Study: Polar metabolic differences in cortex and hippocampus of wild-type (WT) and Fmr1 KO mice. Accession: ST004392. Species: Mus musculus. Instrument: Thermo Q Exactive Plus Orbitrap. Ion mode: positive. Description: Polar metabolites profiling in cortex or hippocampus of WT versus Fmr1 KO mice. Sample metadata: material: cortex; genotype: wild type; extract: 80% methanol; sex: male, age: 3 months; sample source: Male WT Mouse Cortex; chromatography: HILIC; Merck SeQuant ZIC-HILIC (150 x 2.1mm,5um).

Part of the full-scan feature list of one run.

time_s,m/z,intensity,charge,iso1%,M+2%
169,89.079,1.8e5,-,-,-
169,111.056,1.3e5,-,-,-
169,140.011,8.0e4,-,-,-
169,120.102,5.7e4,-,-,-
169,139.087,4.3e4,-,-,-
169,118.091,4.2e4,-,-,-
170,172.112,6.4e5,-,-,-
170,298.346,1.2e5,-,-,-
170,251.200,8.3e4,-,-,-
170,253.216,6.7e4,-,-,-
170,340.393,6.4e4,-,-,-
170,116.053,6.2e4,-,-,-
170,199.169,5.2e4,-,-,-
170,170.081,4.5e4,-,-,-
172,170.117,1.1e5,-,-,-
172,167.090,7.1e4,-,-,-
173,198.112,1.0e5,-,-,-
173,72.045,8.6e4,-,-,-
173,148.097,7.9e4,-,-,-
175,130.086,3.1e5,-,-,-
175,373.321,9.5e4,-,-,-
176,435.167,4.8e5,-,-,-
176,423.130,4.6e5,-,-,-
176,119.090,4.1e5,-,-,-
176,97.076,4.0e5,-,-,-
176,224.914,3.7e5,-,-,-
176,200.143,3.2e5,-,-,-
176,284.294,3.0e5,-,-,-
176,182.190,3.0e5,-,-,-
176,94.065,2.6e5,-,-,-
176,549.543,2.2e5,-,-,-
176,156.042,2.2e5,-,-,-
176,125.107,2.0e5,-,-,-
176,217.105,1.9e5,-,-,-
176,112.087,1.8e5,-,-,-
176,169.133,1.6e5,-,-,-
176,262.253,1.5e5,-,-,-
176,98.072,1.5e5,-,-,-
176,213.160,1.2e5,-,-,-
176,232.169,1.1e5,-,-,-
176,110.060,1.1e5,-,-,-
176,458.383,1.1e5,-,-,-
176,237.196,9.2e4,-,-,-
176,98.060,7.9e4,-,-,-
177,243.185,4.4e5,-,-,-
177,159.113,4.3e5,-,-,-
177,228.232,4.2e5,-,-,-
177,115.087,3.9e5,-,-,-
177,99.092,3.2e5,-,-,-
177,131.064,2.9e5,-,-,-
177,85.076,2.9e5,-,-,-
177,143.118,2.5e5,-,-,-
177,352.182,1.8e5,-,-,-
177,101.108,1.7e5,-,-,-
177,87.092,1.5e5,-,-,-
177,129.139,1.3e5,-,-,-
177,417.376,1.1e5,-,-,-
177,188.107,9.4e4,-,-,-
177,144.138,8.3e4,-,-,-
179,123.045,6.3e5,-,-,-
179,123.064,5.4e5,-,-,-
179,119.060,4.7e5,1,17,-
179,123.099,4.5e5,-,-,-
179,131.118,1.1e5,-,-,-
179,132.089,1.0e5,-,-,-
179,89.071,9.2e4,-,-,-
179,102.055,6.1e4,-,-,-
180,152.071,2.5e5,-,-,-
180,118.089,1.0e5,-,-,-
180,83.086,7.7e4,-,-,-
180,178.035,7.7e4,-,-,-
180,157.097,6.3e4,-,-,-
182,78.034,3.1e5,-,-,-
182,79.042,2.6e5,-,-,-
182,105.045,2.4e5,-,-,-
182,79.022,1.0e5,-,-,-
182,106.029,7.5e4,-,-,-
183,395.112,1.2e5,-,-,-
183,428.275,1.0e5,-,-,-
183,86.006,9.3e4,-,-,-
183,782.566,8.9e4,-,-,-
183,164.082,8.1e4,-,-,-
183,108.045,6.3e4,-,-,-
185,166.086,6.0e5,1,13,-
185,99.056,9.5e4,-,-,-
185,191.164,6.7e4,-,-,-
186,168.069,6.0e5,-,-,-
186,167.093,2.5e5,-,-,-
186,202.180,2.4e5,-,-,-
186,84.045,1.7e5,-,-,-
186,110.072,1.1e5,-,-,-
186,150.077,1.0e5,-,-,-
186,109.076,7.6e4,-,-,-
187,123.067,3.2e5,-,-,-
187,154.050,1.8e5,-,-,-
187,158.082,1.2e5,-,-,-
187,287.044,9.9e4,-,-,-
187,529.298,9.3e4,-,-,-
187,74.098,7.5e4,-,-,-
187,344.181,7.0e4,-,-,-
189,318.123,1.7e5,-,-,-
189,316.284,8.7e4,-,-,-
189,156.102,7.8e4,-,-,-
190,284.331,4.6e5,1,32,-
190,250.051,4.0e5,-,-,-
190,144.065,3.0e5,-,-,-
190,548.539,2.9e5,-,-,-
190,278.038,2.7e5,-,-,-
190,234.133,1.9e5,-,-,-
190,131.118,1.3e5,-,-,-
190,123.077,9.0e4,-,-,-
190,326.207,7.8e4,-,-,-
192,170.092,2.4e5,-,-,-
192,73.077,1.6e5,-,-,-
192,193.108,1.6e5,-,-,-
192,188.092,1.6e5,-,-,-
192,125.071,1.4e5,-,-,-
192,200.143,1.4e5,-,-,-
192,192.123,1.1e5,-,-,-
192,186.222,4.9e4,-,-,-
193,154.069,1.3e5,-,-,-
193,154.086,9.0e4,-,-,-
193,210.112,4.9e4,-,-,-
193,246.097,4.8e4,-,-,-
193,183.149,3.5e4,-,-,-
195,161.092,2.3e5,-,-,-
195,162.112,6.7e4,-,-,-
195,134.071,5.3e4,-,-,-
195,220.064,5.2e4,-,-,-
196,92.037,5.0e5,-,-,-
196,120.066,1.2e5,-,-,-
196,159.157,7.6e4,-,-,-
196,193.095,5.6e4,-,-,-
196,85.011,5.1e4,-,-,-
196,314.269,4.4e4,-,-,-
196,191.047,4.3e4,-,-,-
196,249.185,3.3e4,-,-,-
198,209.057,3.8e5,-,-,-
198,129.066,3.3e4,-,-,-
198,121.101,2.9e4,-,-,-
198,281.247,2.8e4,-,-,-
199,205.064,3.6e5,-,-,-
199,919.491,1.5e5,-,-,-
199,199.108,6.8e4,-,-,-
199,763.601,5.6e4,-,-,-
199,97.005,5.4e4,-,-,-
199,312.362,4.8e4,-,-,-
199,810.598,4.1e4,-,-,-
200,148.043,3.5e5,-,-,-
200,72.081,3.1e5,-,-,-
200,115.050,6.3e4,-,-,-
200,369.151,6.1e4,-,-,-
200,116.062,5.5e4,-,-,-
200,174.149,3.8e4,-,-,-
200,182.118,3.5e4,-,-,-
200,271.226,3.5e4,-,-,-
202,313.176,1.0e5,-,-,-
202,204.123,7.0e4,-,-,-
202,280.263,3.8e4,-,-,-
202,93.070,3.7e4,-,-,-
202,236.073,3.2e4,-,-,-
203,252.109,1.2e5,-,-,-
203,192.138,1.1e5,-,-,-
203,102.055,1.1e5,-,-,-
203,156.138,5.8e4,-,-,-
203,306.111,5.2e4,-,-,-
203,222.112,5.0e4,-,-,-
203,163.075,4.8e4,-,-,-
203,156.077,4.4e4,-,-,-
203,125.082,3.7e4,-,-,-
203,536.164,2.9e4,-,-,-
205,119.086,4.7e5,-,-,-
205,176.038,2.6e5,-,-,-
205,191.085,9.0e4,-,-,-
205,99.044,7.3e4,-,-,-
205,236.095,5.3e4,-,-,-
205,105.070,4.9e4,-,-,-
205,118.091,4.5e4,-,-,-
205,147.080,4.0e4,-,-,-
205,389.345,3.8e4,-,-,-
205,85.051,3.6e4,-,-,-
206,122.081,2.3e5,-,-,-
206,147.076,1.9e5,-,-,-
206,212.087,7.7e4,-,-,-
206,71.050,4.2e4,-,-,-
206,165.102,3.4e4,-,-,-
206,255.232,3.2e4,-,-,-
206,216.123,2.9e4,-,-,-
208,130.050,7.8e4,-,-,-
208,126.055,7.3e4,-,-,-
208,298.274,3.3e4,-,-,-
208,274.274,3.2e4,-,-,-
209,168.069,2.8e5,-,-,-
209,134.081,1.4e5,-,-,-
209,133.076,1.3e5,-,-,-
209,129.048,1.1e5,-,-,-
209,140.082,9.2e4,-,-,-
209,209.107,6.9e4,-,-,-
209,160.097,5.2e4,-,-,-
209,166.097,4.3e4,-,-,-
